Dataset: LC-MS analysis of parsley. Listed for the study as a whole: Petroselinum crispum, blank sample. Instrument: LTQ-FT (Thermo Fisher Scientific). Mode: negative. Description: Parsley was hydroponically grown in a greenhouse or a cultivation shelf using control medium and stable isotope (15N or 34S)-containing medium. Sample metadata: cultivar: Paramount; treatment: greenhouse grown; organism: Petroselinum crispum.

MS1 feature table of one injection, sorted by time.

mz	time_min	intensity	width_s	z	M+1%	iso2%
441.1614	28.00	6.8e4	19	1	20	3
327.1298	28.08	5.0e4	14	1	11	-
361.1143	28.08	2.1e4	14	1	14	-
421.1353	28.12	1.8e4	34	1	19	-
891.2787	28.20	4.9e4	13	1	36	9
805.2798	28.20	1.9e4	13	1	32	-
887.2507	28.24	7.2e4	13	1	33	8
681.1735	28.24	4.0e4	13	1	26	-
311.1350	28.33	2.2e4	17	1	14	-
517.1593	28.49	7.8e4	15	1	16	3
411.1874	28.49	1.7e4	35	-	-	-
407.1559	28.53	8.3e4	12	1	13	-
361.1506	28.53	2.8e4	12	1	15	-
479.1771	28.53	2.0e4	12	1	19	-
441.1614	28.57	1.8e4	15	-	-	-
421.1353	28.62	3.7e4	15	1	17	-
461.1300	28.66	2.7e4	12	1	18	-
481.1927	28.70	5.1e4	17	1	21	-
565.1773	28.78	3.9e4	12	1	20	-
347.0985	28.82	1.9e4	30	-	-	-
401.1665	28.86	4.7e4	15	1	14	-
459.1719	28.86	3.3e4	12	1	15	-
413.1666	28.90	2.1e4	15	1	15	-
323.1350	28.94	2.3e4	17	1	13	-
363.1661	28.98	3.2e4	22	1	14	-
493.1926	28.98	2.3e4	12	1	18	-
611.2193	28.98	2.0e4	12	1	23	-
381.1767	29.02	5.3e4	15	1	15	-
389.1089	29.02	1.8e4	15	1	14	-
423.0603	29.06	8.6e4	44	1	15	2
393.1767	29.06	1.9e4	20	1	17	-
353.1454	29.15	6.8e4	15	1	14	2
399.1508	29.15	6.7e4	15	1	14	-
553.1776	29.15	3.2e4	20	1	22	-
471.1720	29.15	2.5e4	15	-	-	-
507.1721	29.15	2.1e4	20	-	-	-
443.1771	29.19	2.6e4	42	1	16	-
397.1716	29.19	1.8e4	37	1	20	-
439.1457	29.23	3.9e4	17	1	17	-
347.0984	29.31	3.3e4	15	1	12	-
301.0931	29.31	2.7e4	15	1	12	-
346.1144	29.31	2.2e4	15	1	15	-
391.1610	29.40	5.1e4	15	1	19	-
409.1352	29.48	8.3e4	17	1	15	-
513.2189	29.52	3.3e4	15	1	21	-
441.1614	29.56	2.3e4	15	1	15	-
423.0603	29.60	9.1e4	15	1	14	4
599.1616	29.60	4.1e4	17	1	30	6
463.1093	29.64	3.2e4	15	1	18	-
455.1771	29.77	5.1e4	46	1	16	-
407.1559	29.85	6.1e4	15	1	17	-
768.1633	29.85	5.5e4	39	1	28	4
361.1506	29.85	2.3e4	15	1	16	-
345.0828	29.97	7.7e4	17	1	12	-
380.1563	29.97	6.1e4	32	1	14	-
323.1350	29.97	1.9e4	34	1	17	-
599.1615	30.01	6.7e4	12	1	25	4
341.1455	30.13	5.7e4	19	1	11	-
449.2030	30.13	4.4e4	14	1	23	-
433.1352	30.13	4.1e4	17	1	17	-
353.1454	30.13	3.7e4	24	-	-	-
405.1404	30.13	3.2e4	49	1	15	-
479.1407	30.13	2.6e4	17	1	17	-
495.2083	30.17	2.7e4	36	1	21	-
541.2137	30.21	6.6e4	54	1	22	-
399.1509	30.21	5.0e4	15	1	12	-
521.1876	30.21	3.0e4	36	-	-	-
387.1329	30.25	1.8e4	15	1	16	-
379.1612	30.33	2.2e4	29	1	20	-
561.1858	30.37	6.0e4	26	1	17	-
351.1298	30.41	9.2e4	36	1	14	-
363.1661	30.41	4.2e4	17	-	-	-
355.1071	30.45	3.1e4	32	1	14	-
381.1769	30.53	3.6e4	16	1	15	-
715.3031	30.61	3.3e4	32	1	36	18
473.1878	30.61	2.3e4	30	1	17	-
673.2928	30.64	7.8e4	18	1	36	6
877.3555	30.64	2.7e4	13	1	48	10
945.3089	30.64	2.4e4	11	1	51	-
514.1860	30.64	2.3e4	30	-	-	-
481.1930	30.64	2.2e4	23	1	26	-
1159.4675	30.68	2.9e4	13	1	75	26
582.2772	30.71	8.8e4	16	1	25	4
445.1386	30.71	5.0e4	13	1	19	-
399.1332	30.71	2.5e4	11	1	20	19
719.2801	30.71	2.1e4	18	1	31	-
809.3110	30.71	1.9e4	13	1	34	-
831.2584	30.75	3.6e4	11	1	36	11
742.2490	30.75	2.0e4	31	-	-	-
787.2326	30.75	1.9e4	21	1	40	-
511.2037	30.83	2.0e4	14	1	26	-
455.1774	30.83	1.8e4	55	1	16	-
445.1928	30.87	8.1e4	14	1	16	-
371.1562	30.87	3.6e4	16	1	13	-
377.1456	30.87	1.9e4	16	1	15	-
495.2084	30.91	6.3e4	14	1	21	-
682.2931	30.91	1.8e4	14	1	35	22
309.1193	30.95	5.2e4	65	1	13	-
927.3349	30.95	3.8e4	20	1	43	13
895.3079	30.95	2.6e4	27	1	37	-
714.3188	30.95	2.5e4	13	1	29	-
741.2453	30.98	6.9e4	31	-	-	-
783.2556	31.02	7.1e4	15	1	31	8
218.1036	31.02	3.6e4	18	1	8	-
593.1727	31.02	2.5e4	15	1	22	-
711.2351	31.05	8.6e4	13	1	26	6
315.0724	31.05	7.5e4	18	1	10	-
1159.3215	31.05	2.6e4	15	1	42	17
881.2924	31.05	2.5e4	13	1	35	-
679.2461	31.05	2.0e4	20	-	-	-
501.2192	31.12	2.1e4	27	1	21	-
523.2034	31.24	4.6e4	61	1	23	-
341.0914	31.24	4.3e4	30	1	12	4
391.1612	31.24	3.6e4	32	1	18	-
337.1507	31.24	2.9e4	25	1	17	-
507.2086	31.28	4.1e4	14	1	23	-
279.1088	31.31	4.6e4	30	1	10	-
469.1929	31.31	3.5e4	21	1	18	-
755.2609	31.36	2.0e4	14	1	30	-
525.2192	31.40	4.2e4	26	1	33	-
363.1662	31.44	8.1e4	14	1	13	-
951.2974	31.44	6.9e4	14	1	38	12
825.3390	31.44	2.7e4	14	1	39	14
773.3443	31.47	2.1e4	14	1	37	-
693.2608	31.51	5.0e4	14	1	27	-
391.1247	31.51	2.2e4	16	1	17	-
817.2422	31.51	1.8e4	25	1	36	-
407.1561	31.55	1.9e4	34	1	17	-
533.1513	31.59	7.1e4	13	1	21	3
375.0934	31.59	2.8e4	24	-	-	-
487.1459	31.59	2.1e4	34	1	25	-
325.0932	31.59	1.8e4	15	1	15	-
963.2968	31.62	1.8e4	29	1	41	-
457.1927	31.66	7.4e4	15	1	20	-
451.2187	31.66	1.9e4	15	1	25	-
411.1873	31.69	5.0e4	20	1	19	-
887.3384	31.69	3.1e4	13	1	37	8
823.3436	31.69	1.9e4	11	1	42	-
887.3021	31.73	7.1e4	13	1	34	7
951.2970	31.73	5.7e4	11	1	45	-
402.0865	31.73	2.4e4	20	1	15	-
805.2402	31.73	2.0e4	29	1	41	11
659.1826	31.88	3.4e4	12	1	27	-
741.2448	31.88	3.3e4	21	1	31	7
597.2034	31.92	3.2e4	23	1	29	-
823.3076	32.00	2.9e4	27	1	35	-
873.2869	32.00	2.5e4	14	1	31	-
526.1568	32.04	2.1e4	18	1	24	-
449.2029	32.11	4.4e4	16	1	19	-
379.1611	32.19	2.2e4	18	1	24	-
895.2340	32.26	6.0e4	12	1	39	11
909.2503	32.26	3.3e4	12	1	40	10
749.1773	32.26	2.2e4	12	1	38	-
302.0600	32.26	1.9e4	19	-	-	-
541.2137	32.34	1.7e4	26	1	36	-
363.1661	32.42	1.8e4	10	-	-	-
385.1537	32.46	1.8e4	12	1	17	-
622.1807	32.46	1.8e4	19	1	32	-
395.1560	32.50	3.0e4	30	-	-	-
367.1610	32.50	2.9e4	16	1	21	-
441.1614	32.50	2.5e4	19	1	15	-
409.1717	32.54	3.4e4	21	1	25	-
363.1663	32.54	2.5e4	11	1	15	-
605.2120	32.61	3.2e4	21	1	21	-
511.1127	32.61	1.8e4	29	1	27	-
485.1335	32.61	1.8e4	24	1	18	-
529.1233	32.65	3.7e4	26	1	16	-
373.1142	32.65	1.7e4	31	1	16	-
563.1254	32.69	3.8e4	19	-	-	-
477.1979	32.69	2.6e4	24	-	-	-
377.1454	32.69	1.7e4	29	-	-	-
431.1197	32.74	1.7e4	17	1	17	-
406.1291	32.78	3.2e4	29	1	17	-
627.1565	32.82	5.6e4	29	1	28	-
570.1828	32.86	3.2e4	12	1	27	-
461.2030	32.86	2.1e4	17	1	26	-
507.2085	32.90	6.2e4	19	1	23	-
377.1819	32.90	2.2e4	19	1	18	-
815.3183	32.90	2.2e4	14	1	41	-
390.1343	32.90	1.7e4	31	1	16	-
478.2058	32.94	3.5e4	29	-	-	-
725.2506	32.98	3.8e4	14	1	33	-
343.1037	32.98	2.1e4	24	-	-	-
521.1514	32.98	2.0e4	31	1	21	-
449.1668	33.01	6.8e4	30	1	16	-
729.2818	33.09	6.4e4	14	1	30	8
550.1935	33.09	2.6e4	16	1	30	-
564.1361	33.09	2.5e4	14	1	25	-
597.2039	33.09	2.5e4	37	1	24	-
839.3185	33.09	2.1e4	21	1	41	-
795.3285	33.13	4.1e4	19	1	35	-
451.1824	33.13	3.8e4	28	1	24	-
345.1558	33.13	2.3e4	19	1	18	-
479.2137	33.13	2.3e4	19	-	-	-
405.1768	33.17	5.8e4	28	1	18	-
609.1465	33.17	5.6e4	19	1	25	4
597.2768	33.17	1.9e4	12	1	21	-
1091.2941	33.17	1.7e4	35	1	39	20
809.2719	33.21	2.1e4	25	1	39	-
405.1041	33.29	7.9e4	25	1	18	-
707.2767	33.29	7.1e4	14	1	31	8
539.1620	33.29	2.3e4	28	1	27	-
783.2555	33.36	3.4e4	14	1	35	9
325.0966	33.44	2.5e4	23	1	14	-
469.1930	33.48	4.6e4	23	1	22	-
411.1273	33.48	3.0e4	21	1	18	-
771.3286	33.56	3.1e4	32	1	36	11
549.1100	33.56	2.0e4	19	-	-	-
599.1983	33.56	1.9e4	26	-	-	-
405.1404	33.56	1.9e4	21	1	23	-
925.2821	33.60	2.3e4	23	1	34	-
835.2844	33.60	2.3e4	21	1	35	-
549.1828	33.68	2.3e4	26	1	23	-
903.3341	33.68	2.0e4	23	1	36	-
903.3707	33.72	5.8e4	16	1	36	11
479.2136	33.72	4.1e4	18	1	18	-
873.3238	33.72	1.9e4	26	1	34	-
479.1771	33.75	8.9e4	28	1	20	-
791.3182	33.75	3.7e4	13	1	37	-
465.1616	33.75	3.5e4	20	1	18	-
413.1666	33.79	5.5e4	15	1	16	-
367.1611	33.79	5.2e4	15	1	13	-
539.1984	33.79	2.9e4	27	1	31	-
501.1728	33.79	1.9e4	18	1	24	-
784.1490	33.86	3.7e4	43	1	25	-
645.2613	33.90	6.9e4	18	1	30	5
377.1455	33.90	4.3e4	22	1	15	-
616.2247	33.94	2.4e4	14	1	27	-
809.3081	33.94	2.0e4	11	1	34	-
595.2607	34.01	4.8e4	16	1	32	-
487.1459	34.01	2.4e4	27	-	-	-
489.2192	34.06	3.4e4	19	1	24	-
649.2381	34.06	2.1e4	19	1	29	-
495.2084	34.06	1.8e4	23	1	28	-
447.1874	34.06	1.8e4	19	1	20	-
647.2193	34.10	2.0e4	28	1	29	-
535.2036	34.10	2.0e4	19	1	25	-
579.1570	34.14	3.1e4	28	1	33	-
881.3287	34.14	2.2e4	28	-	-	-
621.2399	34.18	2.3e4	16	1	30	-
909.3235	34.21	7.8e4	12	1	40	-
369.1769	34.21	4.9e4	18	1	14	-
855.3136	34.21	3.3e4	32	1	47	14
407.1561	34.21	2.2e4	33	1	20	21
494.1519	34.21	1.9e4	25	-	-	-
747.2347	34.25	4.8e4	11	1	31	9
299.1140	34.29	2.7e4	18	-	-	-
345.1193	34.32	7.8e4	18	1	16	-
541.2503	34.32	3.5e4	14	1	30	-
315.0724	34.36	8.2e4	34	1	13	-
591.1931	34.36	2.2e4	26	-	-	-
577.1777	34.40	5.7e4	23	-	-	-
521.1878	34.40	4.8e4	25	1	24	-
771.1980	34.44	6.1e4	14	1	30	6
817.2035	34.44	4.9e4	14	1	38	7
411.1695	34.44	3.5e4	14	1	18	-
593.1515	34.44	2.1e4	16	1	30	-
429.1799	34.48	8.4e4	12	1	13	-
475.1855	34.48	4.8e4	14	1	19	6
481.1929	34.48	2.6e4	19	1	18	-
879.3527	34.52	3.3e4	12	1	47	-
383.1021	34.56	2.7e4	29	1	16	-
395.1926	34.56	2.4e4	18	1	19	-
653.2563	34.56	2.1e4	14	1	28	-
379.1612	34.60	6.1e4	13	1	19	-
323.1350	34.60	2.3e4	18	1	11	-
685.3189	34.60	1.9e4	14	1	31	-
481.2293	34.63	8.1e4	16	1	24	-
425.1667	34.63	7.0e4	16	1	15	-
829.3344	34.63	6.3e4	13	1	38	9
487.1461	34.63	2.5e4	39	-	-	-
689.2694	34.63	2.0e4	13	1	32	-
837.2666	34.67	3.8e4	18	1	39	-
507.2087	34.67	2.9e4	22	1	21	-
665.1757	34.67	2.1e4	22	-	-	-
343.1038	34.67	1.8e4	20	1	20	-
583.2613	34.67	1.8e4	18	1	25	-
907.3077	34.71	8.9e4	20	1	42	9
503.1412	34.71	7.5e4	25	1	26	-
657.2068	34.71	6.6e4	22	1	29	-
765.2459	34.71	4.6e4	18	1	29	-
977.4073	34.71	2.9e4	13	1	51	-
451.1824	34.71	2.2e4	25	1	21	-
833.2753	34.71	1.8e4	20	1	37	-
581.5608	34.78	1.8e4	16	-	-	-
829.2448	34.78	1.7e4	18	1	42	-
414.1045	34.81	3.5e4	29	-	-	-
973.3765	34.81	3.2e4	11	1	41	-
761.2148	34.81	2.5e4	13	1	46	-
458.1389	34.81	2.4e4	25	-	-	-
863.3770	34.81	2.0e4	16	1	42	-
927.3715	34.85	3.1e4	16	1	44	-
1341.4526	34.85	2.0e4	9	1	49	30
925.3557	34.89	4.6e4	16	1	56	-
781.2778	34.89	2.4e4	14	1	38	-
933.2873	34.89	2.3e4	16	1	53	-
863.2466	34.89	2.0e4	16	1	44	-
889.3341	34.93	5.2e4	14	1	46	-
443.1928	34.93	3.9e4	23	1	26	-
581.5887	34.93	2.6e4	20	-	-	-
526.1947	34.93	2.4e4	31	-	-	-
941.3503	34.93	2.2e4	26	1	62	-
613.8985	34.93	1.9e4	34	-	-	-
495.2089	34.93	1.8e4	25	-	-	-
539.1986	34.97	9.1e4	24	1	23	-
833.2359	34.97	7.2e4	16	1	36	-
477.1618	34.97	6.9e4	25	1	18	-
985.3409	34.97	6.6e4	18	1	38	12
519.1360	34.97	5.5e4	30	1	22	-
649.9975	34.97	2.3e4	30	-	-	-
865.2984	34.97	2.2e4	14	-	-	-
526.1891	34.97	2.1e4	30	-	-	-
736.6632	34.97	1.7e4	20	-	-	-
623.1621	35.01	7.4e4	18	1	28	-
1069.3052	35.01	7.2e4	18	1	44	-
641.1732	35.01	5.0e4	18	1	34	-
1087.3156	35.01	4.8e4	18	1	46	13
475.1462	35.01	3.9e4	16	1	19	-
581.5788	35.01	2.6e4	28	-	-	-
791.2987	35.01	2.5e4	30	1	40	-
480.4369	35.01	1.9e4	29	-	-	-
613.8885	35.01	1.9e4	30	-	-	-
803.2623	35.04	2.7e4	20	1	34	-
813.2810	35.04	1.8e4	13	1	40	-
435.1878	35.08	3.0e4	23	1	23	-
650.0089	35.08	2.4e4	21	-	-	-
445.1441	35.08	2.3e4	26	-	-	-
847.2504	35.08	2.0e4	21	1	39	-
965.3868	35.11	8.7e4	15	1	47	17
565.2508	35.11	4.5e4	16	1	31	-
721.2567	35.11	4.2e4	14	1	35	-
625.1990	35.11	3.6e4	28	1	30	-
929.2330	35.11	3.0e4	24	1	39	-
823.2879	35.11	2.9e4	18	1	37	-
571.1314	35.11	2.3e4	12	-	-	-
949.3184	35.15	8.3e4	14	1	40	10
927.3354	35.15	5.8e4	14	1	47	19
851.3559	35.15	4.9e4	18	1	40	13
451.2190	35.15	3.0e4	25	1	24	-
627.2144	35.15	2.8e4	30	-	-	-
769.2779	35.15	2.7e4	19	1	36	-
1131.3989	35.15	2.2e4	14	1	43	-
891.2326	35.15	1.9e4	30	-	-	-
391.1978	35.15	1.8e4	25	-	-	-
479.1774	35.15	1.7e4	34	-	-	-
795.3321	35.18	5.2e4	12	1	38	-
1247.3543	35.18	4.9e4	10	1	56	28
735.2352	35.18	3.3e4	27	-	-	-
791.2624	35.18	2.3e4	21	1	45	-
1125.3518	35.18	2.2e4	16	1	49	-
581.5677	35.18	2.1e4	12	-	-	-
395.1927	35.21	2.7e4	18	1	15	-
775.2306	35.21	2.6e4	16	1	40	-
783.3660	35.21	2.3e4	10	1	37	-
849.3411	35.21	2.2e4	18	-	-	-
863.2826	35.24	7.4e4	16	1	45	-
801.2094	35.24	3.6e4	14	1	37	-
731.2620	35.24	2.5e4	16	1	29	-
461.1666	35.24	1.9e4	12	-	-	-
741.3547	35.28	8.2e4	10	1	37	-
797.3451	35.28	7.9e4	12	1	39	6
847.2151	35.28	6.7e4	12	1	39	10
939.3709	35.28	3.2e4	14	1	41	-
867.3140	35.28	3.1e4	15	1	45	-
761.3453	35.28	3.0e4	10	1	31	-
829.3711	35.28	2.1e4	12	-	-	-
817.3342	35.31	6.0e4	15	1	36	11
871.3448	35.31	2.0e4	15	1	44	-
677.2663	35.31	2.0e4	13	-	-	-
417.1405	35.35	9.4e4	13	1	17	-
405.1769	35.35	8.4e4	17	1	15	-
503.1775	35.35	8.0e4	23	1	22	-
663.2142	35.35	6.0e4	17	1	29	-
449.2031	35.35	3.2e4	17	1	21	-
703.2089	35.35	3.1e4	17	1	31	-
345.1194	35.35	2.8e4	13	-	-	-
899.3397	35.35	2.3e4	15	1	57	-
391.1249	35.35	2.1e4	15	1	20	-
463.1461	35.35	1.8e4	15	-	-	-
329.0881	35.42	3.9e4	20	1	14	-
725.2143	35.42	2.9e4	28	1	31	-
505.1931	35.42	2.1e4	15	1	26	-
295.1401	35.46	2.8e4	22	1	11	-
527.2350	35.50	2.6e4	17	1	19	-
717.2244	35.50	1.9e4	15	1	33	-
667.2456	35.50	1.8e4	15	1	29	-
585.1464	35.53	9.2e4	13	1	23	-
581.2456	35.53	2.8e4	17	1	23	-
509.1881	35.53	1.9e4	22	1	20	-
1133.3046	35.57	3.2e4	17	1	44	-
745.2193	35.57	2.8e4	15	1	31	-
533.2456	35.60	3.1e4	17	1	24	-
645.2405	35.60	3.0e4	17	1	32	-
609.2041	35.60	2.4e4	26	-	-	-
979.2937	35.60	2.3e4	10	1	43	-
763.3029	35.64	4.3e4	13	1	41	-
509.2245	35.64	3.9e4	15	1	20	-
641.1730	35.64	3.5e4	15	1	39	-
593.2090	35.64	2.0e4	22	1	27	-
847.2881	35.64	1.9e4	13	1	42	-
